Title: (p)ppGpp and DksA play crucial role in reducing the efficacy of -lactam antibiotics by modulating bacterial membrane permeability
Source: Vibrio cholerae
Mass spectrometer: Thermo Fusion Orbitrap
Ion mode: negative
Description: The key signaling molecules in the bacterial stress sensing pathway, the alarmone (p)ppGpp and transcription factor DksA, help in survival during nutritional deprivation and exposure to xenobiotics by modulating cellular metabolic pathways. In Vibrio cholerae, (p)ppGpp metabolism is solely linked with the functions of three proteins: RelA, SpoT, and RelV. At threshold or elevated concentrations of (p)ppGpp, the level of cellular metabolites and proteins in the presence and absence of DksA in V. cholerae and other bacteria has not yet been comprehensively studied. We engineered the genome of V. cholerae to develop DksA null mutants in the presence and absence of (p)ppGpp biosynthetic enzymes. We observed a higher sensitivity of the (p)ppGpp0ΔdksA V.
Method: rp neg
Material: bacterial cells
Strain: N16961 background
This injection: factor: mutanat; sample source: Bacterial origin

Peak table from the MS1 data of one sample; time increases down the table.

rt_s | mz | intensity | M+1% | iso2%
109 | 90.9954 | 9.9e3 | - | -
109 | 289.8856 | 6.3e3 | - | -
109 | 231.0987 | 5.5e3 | - | -
109 | 196.9439 | 5.4e3 | - | -
109 | 361.8724 | 4.6e3 | - | -
109 | 177.0404 | 4.5e3 | - | -
109 | 370.8863 | 4.3e3 | - | -
111 | 203.9367 | 1.2e4 | - | -
111 | 189.9315 | 1.2e4 | - | -
111 | 320.8645 | 9.1e3 | - | -
111 | 288.1204 | 6.9e3 | - | -
111 | 265.9508 | 6.3e3 | - | -
111 | 286.9084 | 5.2e3 | - | -
111 | 410.8124 | 4.7e3 | - | -
111 | 340.9467 | 4.2e3 | - | -
111 | 574.7602 | 3.7e3 | - | -
113 | 275.8453 | 1.8e4 | - | -
113 | 277.9369 | 1.7e4 | - | -
113 | 150.9828 | 1.7e4 | - | -
113 | 258.9162 | 1.4e4 | - | -
113 | 296.9148 | 1.2e4 | - | -
113 | 335.8567 | 1.1e4 | - | -
113 | 102.9486 | 1.1e4 | - | -
113 | 285.8742 | 8.9e3 | - | -
113 | 228.0490 | 6.4e3 | - | -
113 | 201.8021 | 6.2e3 | - | -
113 | 301.9374 | 5.9e3 | - | -
113 | 367.9066 | 5.7e3 | - | -
113 | 247.8926 | 5.2e3 | - | -
113 | 225.9267 | 4.9e3 | - | -
113 | 115.0147 | 4.7e3 | - | -
113 | 92.9278 | 4.2e3 | - | -
113 | 126.8808 | 3.7e3 | - | -
113 | 154.9281 | 2.8e3 | - | -
115 | 305.9318 | 3.1e4 | - | -
115 | 199.8050 | 2.5e4 | - | -
115 | 172.9622 | 1.8e4 | - | -
115 | 133.0505 | 1.5e4 | - | -
115 | 277.8424 | 1.4e4 | - | -
115 | 327.9137 | 1.2e4 | - | -
115 | 250.9787 | 1.2e4 | - | -
115 | 161.0090 | 1.1e4 | - | -
115 | 328.9039 | 1.0e4 | - | -
115 | 159.0298 | 9.6e3 | - | -
115 | 244.9618 | 8.6e3 | - | -
115 | 276.9783 | 7.7e3 | - | -
115 | 188.9331 | 7.4e3 | - | -
115 | 337.8539 | 7.1e3 | - | -
115 | 395.9012 | 6.8e3 | - | -
115 | 297.9007 | 6.0e3 | - | -
115 | 214.9286 | 5.6e3 | - | -
115 | 287.8713 | 5.5e3 | - | -
115 | 355.9143 | 5.4e3 | - | -
115 | 189.8615 | 3.0e3 | - | -
116 | 554.1235 | 1.5e4 | - | -
116 | 307.8907 | 1.5e4 | - | -
116 | 256.8933 | 1.4e4 | - | -
116 | 248.9834 | 9.5e3 | - | -
116 | 310.9312 | 8.1e3 | - | -
116 | 237.9078 | 7.5e3 | - | -
116 | 324.8810 | 5.9e3 | - | -
116 | 160.8926 | 5.6e3 | - | -
116 | 163.9134 | 5.3e3 | - | -
116 | 218.8758 | 5.1e3 | - | -
116 | 365.8492 | 4.3e3 | - | -
116 | 363.8930 | 3.9e3 | - | -
116 | 257.8567 | 3.4e3 | - | -
116 | 254.9213 | 3.4e3 | - | -
116 | 159.8867 | 3.3e3 | - | -
116 | 188.9419 | 3.3e3 | - | -
116 | 188.8876 | 3.3e3 | - | -
116 | 104.9284 | 3.2e3 | - | -
118 | 248.9606 | 2.2e4 | - | -
118 | 228.9603 | 1.9e4 | - | -
118 | 353.8961 | 1.6e4 | - | -
118 | 375.8781 | 1.3e4 | - | -
118 | 292.9090 | 1.2e4 | - | -
118 | 424.8183 | 8.4e3 | - | -
118 | 439.8887 | 7.3e3 | - | -
118 | 443.8655 | 6.1e3 | - | -
118 | 375.8437 | 5.8e3 | - | -
118 | 343.8673 | 4.6e3 | - | -
118 | 152.9253 | 4.1e3 | - | -
118 | 433.8371 | 3.2e3 | - | -
120 | 371.9012 | 2.5e4 | - | -
120 | 209.9190 | 1.6e4 | - | -
120 | 420.8413 | 1.4e4 | - | -
120 | 136.8630 | 1.1e4 | - | -
120 | 291.8838 | 6.7e3 | - | -
120 | 662.1022 | 6.3e3 | - | -
120 | 421.8837 | 5.9e3 | - | -
120 | 377.8440 | 5.6e3 | - | -
120 | 333.9383 | 5.3e3 | - | -
120 | 396.8913 | 4.4e3 | - | -
120 | 178.9490 | 3.9e3 | - | -
120 | 324.8465 | 3.0e3 | - | -
120 | 209.0042 | 2.6e3 | - | -
122 | 132.8677 | 3.3e4 | - | -
122 | 191.9462 | 2.5e4 | - | -
122 | 316.9481 | 1.0e4 | - | -
122 | 226.9661 | 1.0e4 | - | -
122 | 325.9012 | 9.1e3 | - | -
122 | 488.8287 | 6.8e3 | - | -
122 | 117.9357 | 6.7e3 | - | -
122 | 327.8594 | 5.7e3 | - | -
122 | 394.8911 | 5.4e3 | - | -
122 | 166.9242 | 4.9e3 | - | -
122 | 283.9134 | 4.9e3 | - | -
122 | 415.0388 | 4.7e3 | - | -
122 | 403.8786 | 4.1e3 | - | -
122 | 183.9132 | 4.0e3 | - | -
122 | 327.9208 | 3.9e3 | - | -
122 | 263.9558 | 3.9e3 | - | -
123 | 314.0049 | 2.6e4 | - | -
123 | 242.9437 | 2.2e4 | - | -
123 | 398.0485 | 2.0e4 | - | -
123 | 207.9187 | 1.7e4 | - | -
123 | 330.9951 | 1.3e4 | - | -
123 | 309.0132 | 1.2e4 | - | -
123 | 326.9036 | 1.0e4 | - | -
123 | 390.9401 | 1.0e4 | - | -
123 | 335.9871 | 1.0e4 | - | -
123 | 215.1038 | 9.9e3 | - | -
123 | 365.8838 | 7.2e3 | - | -
123 | 217.8501 | 5.4e3 | - | -
123 | 391.8879 | 5.2e3 | - | -
123 | 135.0310 | 4.7e3 | - | -
123 | 378.9186 | 4.3e3 | - | -
123 | 384.9356 | 3.7e3 | - | -
123 | 186.9339 | 3.0e3 | - | -
125 | 90.9933 | 1.4e4 | - | -
125 | 345.9425 | 7.9e3 | - | -
125 | 428.9781 | 5.7e3 | - | -
125 | 331.0583 | 5.2e3 | - | -
125 | 250.9210 | 4.7e3 | - | -
125 | 156.8947 | 3.5e3 | - | -
125 | 170.0458 | 3.3e3 | - | -
125 | 556.8163 | 2.8e3 | - | -
125 | 91.0546 | 2.8e3 | - | -
127 | 168.8362 | 4.5e3 | - | -
127 | 226.8241 | 4.4e3 | - | -
127 | 247.0461 | 4.1e3 | - | -
127 | 212.8847 | 3.8e3 | - | -
129 | 117.0029 | 1.4e4 | - | -
129 | 282.8413 | 1.1e4 | - | -
129 | 203.0864 | 9.9e3 | - | -
129 | 287.8668 | 7.6e3 | - | -
129 | 346.9194 | 6.6e3 | - | -
129 | 217.9619 | 5.9e3 | - | -
129 | 440.9227 | 5.5e3 | - | -
129 | 368.9795 | 4.9e3 | - | -
131 | 200.9718 | 3.3e4 | - | -
131 | 257.9475 | 3.3e4 | 19 | 39
131 | 300.9919 | 3.3e4 | - | -
131 | 278.9321 | 3.0e4 | - | -
131 | 329.9294 | 3.0e4 | - | -
131 | 204.9935 | 2.9e4 | - | -
131 | 288.9656 | 2.6e4 | - | -
131 | 235.9190 | 2.5e4 | - | -
131 | 218.9446 | 2.4e4 | - | -
131 | 342.0057 | 2.2e4 | - | -
131 | 301.8956 | 1.8e4 | - | -
131 | 423.9326 | 1.7e4 | - | -
131 | 176.9750 | 1.7e4 | - | -
131 | 310.9474 | 1.7e4 | - | -
131 | 199.9418 | 1.7e4 | - | -
131 | 245.8783 | 1.6e4 | - | -
131 | 372.9352 | 1.6e4 | - | -
131 | 265.9188 | 1.3e4 | - | -
131 | 282.9710 | 1.3e4 | - | -
131 | 298.9305 | 1.3e4 | - | -
131 | 268.9033 | 1.2e4 | - | -
131 | 345.9163 | 1.2e4 | - | -
131 | 220.9400 | 1.1e4 | - | -
131 | 233.9344 | 1.1e4 | - | -
131 | 139.0011 | 9.9e3 | - | -
131 | 314.9868 | 9.9e3 | - | -
131 | 237.9157 | 9.2e3 | - | -
131 | 363.9878 | 8.9e3 | - | -
131 | 253.9102 | 8.6e3 | - | -
131 | 239.8890 | 8.5e3 | - | -
131 | 534.9259 | 7.7e3 | - | -
131 | 328.9146 | 7.6e3 | - | -
131 | 214.9962 | 7.3e3 | - | -
131 | 144.0301 | 7.1e3 | - | -
131 | 172.9542 | 6.7e3 | - | -
131 | 325.9352 | 6.5e3 | - | -
131 | 217.9520 | 6.5e3 | - | -
131 | 405.9277 | 6.1e3 | - | -
131 | 267.8984 | 6.0e3 | - | -
131 | 291.9665 | 5.3e3 | - | -
131 | 295.9223 | 4.7e3 | - | -
131 | 252.9943 | 4.4e3 | - | -
131 | 247.9626 | 4.1e3 | - | -
131 | 217.9709 | 4.0e3 | - | -
131 | 308.9567 | 3.4e3 | - | -
131 | 430.8940 | 3.3e3 | - | -
131 | 85.0293 | 2.9e3 | - | -
132 | 206.9153 | 2.0e4 | - | -
132 | 223.9790 | 1.9e4 | - | -
132 | 274.9763 | 1.8e4 | - | -
132 | 204.0336 | 1.7e4 | - | -
132 | 236.9688 | 1.6e4 | - | -
132 | 236.9783 | 1.4e4 | - | -
132 | 268.9594 | 1.4e4 | - | -
132 | 117.0347 | 1.3e4 | - | -
132 | 378.8695 | 1.3e4 | - | -
132 | 196.9599 | 1.1e4 | - | -
132 | 294.9751 | 1.1e4 | - | -
132 | 284.9318 | 1.1e4 | - | -
132 | 117.0042 | 9.7e3 | - | -
132 | 286.9321 | 8.7e3 | - | -
132 | 303.8925 | 7.0e3 | - | -
132 | 215.0173 | 6.4e3 | - | -
132 | 208.9157 | 5.9e3 | - | -
132 | 151.0260 | 5.8e3 | - | -
132 | 252.9818 | 5.6e3 | - | -
132 | 491.9200 | 5.2e3 | - | -
132 | 181.9472 | 4.8e3 | - | -
132 | 215.9472 | 4.6e3 | - | -
132 | 214.9488 | 2.7e3 | - | -
134 | 325.0891 | 2.1e4 | - | -
134 | 147.0298 | 2.0e4 | - | -
134 | 308.0989 | 1.8e4 | - | -
134 | 397.9169 | 9.5e3 | - | -
134 | 284.8383 | 7.7e3 | - | -
134 | 298.0701 | 5.5e3 | - | -
134 | 414.9072 | 5.4e3 | - | -
134 | 126.0559 | 4.8e3 | - | -
134 | 223.9181 | 3.3e3 | - | -
134 | 334.8803 | 3.1e3 | - | -
136 | 119.9468 | 2.5e4 | - | -
136 | 216.8771 | 2.0e4 | - | -
136 | 91.0141 | 1.4e4 | - | -
136 | 262.0934 | 8.0e3 | - | -
136 | 261.8134 | 5.9e3 | - | -
136 | 389.0792 | 5.4e3 | - | -
136 | 342.9638 | 4.9e3 | - | -
136 | 143.8650 | 4.6e3 | - | -
136 | 244.9856 | 4.3e3 | - | -
136 | 196.9435 | 4.2e3 | - | -
136 | 490.8176 | 3.8e3 | - | -
136 | 336.8907 | 3.6e3 | - | -
138 | 245.8949 | 3.0e4 | - | -
138 | 127.0148 | 1.8e4 | - | -
138 | 163.8973 | 1.2e4 | - | -
138 | 216.8804 | 1.1e4 | - | -
138 | 275.9188 | 1.1e4 | - | -
138 | 234.8559 | 6.3e3 | - | -
138 | 278.8534 | 5.1e3 | - | -
138 | 262.9119 | 4.8e3 | - | -
138 | 218.8764 | 4.5e3 | - | -
139 | 101.9408 | 1.2e4 | - | -
139 | 90.9941 | 9.6e3 | - | -
139 | 325.9012 | 9.1e3 | - | -
139 | 228.9047 | 6.4e3 | - | -
139 | 90.7729 | 5.5e3 | - | -
139 | 209.9354 | 5.0e3 | - | -
139 | 90.7736 | 4.5e3 | - | -
139 | 182.9001 | 3.9e3 | - | -
139 | 91.2345 | 3.6e3 | - | -
139 | 186.9339 | 3.1e3 | - | -
141 | 420.8413 | 1.4e4 | - | -
141 | 134.8660 | 1.4e4 | - | -
141 | 218.0671 | 9.0e3 | - | -
141 | 189.8706 | 8.4e3 | - | -
141 | 320.9038 | 7.7e3 | - | -
141 | 437.8314 | 5.0e3 | - | -
141 | 144.9432 | 4.8e3 | - | -
141 | 146.9340 | 4.4e3 | - | -
141 | 208.9369 | 4.2e3 | - | -
141 | 155.8655 | 4.1e3 | - | -
141 | 309.8703 | 3.8e3 | - | -
141 | 445.8314 | 3.1e3 | - | -
143 | 226.9093 | 1.6e4 | - | -
143 | 237.9304 | 1.0e4 | - | -
143 | 324.9891 | 9.9e3 | - | -
143 | 275.9062 | 9.8e3 | - | -
143 | 416.8470 | 8.5e3 | - | -
143 | 297.8619 | 4.9e3 | - | -
143 | 235.9088 | 4.2e3 | - | -
143 | 320.8865 | 3.9e3 | - | -
143 | 235.9606 | 3.4e3 | - | -
143 | 437.8488 | 3.3e3 | - | -
143 | 277.9066 | 2.9e3 | - | -
143 | 161.9256 | 2.9e3 | - | -
143 | 413.8815 | 2.6e3 | - | -
145 | 180.0666 | 2.6e4 | - | -
145 | 236.9266 | 1.3e4 | - | -
145 | 195.9679 | 1.0e4 | - | -
145 | 316.0415 | 9.7e3 | - | -
145 | 182.9193 | 6.8e3 | - | -
145 | 492.8057 | 6.4e3 | - | -
145 | 286.9085 | 5.5e3 | - | -
145 | 269.9066 | 5.1e3 | - | -
145 | 392.9769 | 5.0e3 | - | -
145 | 370.9952 | 4.6e3 | - | -
145 | 329.8386 | 4.4e3 | - | -
145 | 246.9653 | 4.0e3 | - | -
145 | 196.9218 | 3.9e3 | - | -
145 | 368.9995 | 3.3e3 | - | -
145 | 191.9308 | 3.2e3 | - | -
146 | 229.0355 | 2.2e4 | - | -
146 | 209.9190 | 1.1e4 | - | -
146 | 311.0500 | 5.8e3 | - | -
146 | 146.9312 | 5.4e3 | - | -
146 | 375.8438 | 4.9e3 | - | -
146 | 168.9489 | 4.8e3 | - | -
146 | 171.1026 | 4.5e3 | - | -
146 | 179.8418 | 4.2e3 | - | -
146 | 163.9134 | 3.9e3 | - | -
146 | 91.0544 | 3.4e3 | - | -
148 | 82.9717 | 2.8e4 | - | -
148 | 197.9024 | 2.5e4 | - | -
148 | 306.0581 | 2.5e4 | - | -
148 | 275.0100 | 1.8e4 | - | -
148 | 150.9827 | 1.8e4 | - | -
148 | 91.0142 | 1.4e4 | - | -
148 | 173.9261 | 1.2e4 | - | -
148 | 129.9362 | 1.1e4 | - | -
148 | 279.0391 | 1.0e4 | - | -
148 | 220.1469 | 8.8e3 | - | -
148 | 208.9316 | 8.2e3 | - | -
148 | 126.8808 | 4.5e3 | - | -
148 | 281.0363 | 3.4e3 | - | -
148 | 324.8462 | 3.2e3 | - | -
148 | 220.8453 | 3.1e3 | - | -
150 | 127.8701 | 1.3e4 | - | -
150 | 137.8989 | 5.8e3 | - | -
150 | 313.9379 | 4.9e3 | - | -
150 | 162.9334 | 3.8e3 | - | -
150 | 291.8652 | 3.5e3 | - | -
150 | 165.9291 | 3.5e3 | - | -
150 | 257.8567 | 3.5e3 | - | -
150 | 106.9435 | 3.4e3 | - | -
150 | 206.9217 | 3.0e3 | - | -
150 | 211.9466 | 2.4e3 | - | -
152 | 72.9929 | 1.7e4 | - | -
152 | 164.9569 | 1.2e4 | - | -
152 | 324.8809 | 6.8e3 | - | -
152 | 209.0043 | 3.8e3 | - | -
152 | 124.8944 | 3.7e3 | - | -
152 | 170.9438 | 3.5e3 | - | -
152 | 213.8831 | 3.5e3 | - | -
152 | 359.8712 | 3.4e3 | - | -
152 | 121.9044 | 3.3e3 | - | -
154 | 229.8743 | 2.8e4 | - | -
154 | 171.0298 | 9.7e3 | - | -
154 | 302.8989 | 6.7e3 | - | -
154 | 223.9630 | 6.7e3 | - | -
154 | 141.0555 | 5.5e3 | - | -
154 | 190.0180 | 4.6e3 | - | -
154 | 292.8701 | 4.1e3 | - | -
154 | 296.9478 | 3.9e3 | - | -
154 | 327.8774 | 3.8e3 | - | -
154 | 433.8372 | 3.7e3 | - | -
154 | 443.8314 | 3.3e3 | - | -
154 | 282.8802 | 3.2e3 | - | -
154 | 215.8868 | 3.1e3 | - | -
154 | 188.9419 | 2.9e3 | - | -
154 | 159.8600 | 2.5e3 | - | -
155 | 228.9603 | 2.1e4 | - | -
155 | 207.9187 | 1.9e4 | - | -
155 | 187.8736 | 1.2e4 | - | -
155 | 240.9027 | 6.9e3 | - | -
155 | 295.9054 | 5.5e3 | - | -
155 | 361.8724 | 5.2e3 | - | -
155 | 182.8967 | 4.6e3 | - | -
155 | 556.8162 | 3.8e3 | - | -
155 | 153.8999 | 3.8e3 | - | -
155 | 247.8926 | 3.8e3 | - | -
155 | 173.1182 | 3.8e3 | - | -
157 | 132.8677 | 3.0e4 | - | -
157 | 307.8906 | 1.9e4 | - | -
157 | 209.8338 | 1.8e4 | - | -
157 | 142.9961 | 9.0e3 | - | -
157 | 266.8510 | 3.9e3 | - | -
157 | 274.8590 | 3.9e3 | - | -
157 | 446.9061 | 3.6e3 | - | -
157 | 377.0056 | 3.3e3 | - | -
157 | 505.8192 | 2.7e3 | - | -
159 | 127.0399 | 1.4e4 | - | -
159 | 114.9897 | 6.4e3 | - | -
159 | 297.9008 | 5.9e3 | - | -
159 | 377.8439 | 5.0e3 | - | -
159 | 363.8931 | 4.7e3 | - | -
159 | 141.0192 | 3.9e3 | - | -
159 | 362.9411 | 3.9e3 | - | -
159 | 113.9260 | 3.3e3 | - | -
161 | 227.8944 | 1.9e4 | - | -
161 | 261.0284 | 1.0e4 | - | -
161 | 134.9878 | 5.9e3 | - | -
161 | 94.9948 | 3.7e3 | - | -
161 | 177.8448 | 3.7e3 | - | -
161 | 179.8418 | 2.9e3 | - | -
162 | 389.0029 | 7.9e3 | - | -
162 | 181.9376 | 3.3e3 | - | -
164 | 275.0100 | 2.7e4 | - | -
164 | 321.0155 | 1.5e4 | - | -
164 | 90.9931 | 1.4e4 | - | -
